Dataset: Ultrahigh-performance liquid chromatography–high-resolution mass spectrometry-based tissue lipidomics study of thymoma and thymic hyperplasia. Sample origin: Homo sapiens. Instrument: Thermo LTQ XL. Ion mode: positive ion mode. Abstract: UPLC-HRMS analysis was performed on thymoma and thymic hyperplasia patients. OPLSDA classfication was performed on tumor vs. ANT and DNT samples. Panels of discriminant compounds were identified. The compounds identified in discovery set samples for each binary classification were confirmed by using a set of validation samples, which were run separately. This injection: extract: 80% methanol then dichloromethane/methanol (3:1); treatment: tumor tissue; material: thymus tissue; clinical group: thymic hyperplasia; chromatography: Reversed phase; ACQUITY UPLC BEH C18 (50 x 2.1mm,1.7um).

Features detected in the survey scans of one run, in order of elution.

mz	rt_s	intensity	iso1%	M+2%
534.433	109	3.6e3	-	-
832.566	110	6.2e3	45	-
536.369	110	5.7e3	35	-
329.351	110	4.7e3	-	-
506.403	110	3.4e3	-	-
327.336	111	3.9e4	12	-
682.544	111	2.2e4	46	-
1168.845	111	5.8e3	60	-
196.782	111	4.7e3	-	-
593.440	112	3.0e4	57	-
355.367	112	2.7e4	16	-
332.291	112	3.1e3	-	-
684.200	112	3.1e3	-	-
816.572	113	6.7e3	-	-
486.335	113	5.0e3	-	-
473.339	113	4.9e3	-	-
413.264	113	3.7e3	-	-
198.670	113	3.6e3	-	-
522.202	114	2.3e4	15	12
597.345	114	7.1e3	38	-
122.096	114	7.0e3	-	-
1124.820	114	5.2e3	91	-
480.423	114	4.8e3	-	-
121.122	115	4.7e4	-	-
571.427	115	3.2e4	47	-
556.169	115	5.0e3	22	-
550.233	115	4.8e3	32	-
464.371	115	4.0e3	-	-
426.306	115	3.5e3	-	-
115.122	118	6.2e4	-	-
549.414	118	3.5e4	53	-
484.397	118	5.9e3	-	-
596.392	118	5.3e3	39	-
1080.793	119	7.9e3	58	17
456.366	119	3.4e3	-	-
381.382	119	3.3e3	-	-
527.400	120	2.3e4	61	-
336.325	120	1.3e4	21	-
416.372	120	7.8e3	-	-
850.613	120	4.9e3	51	-
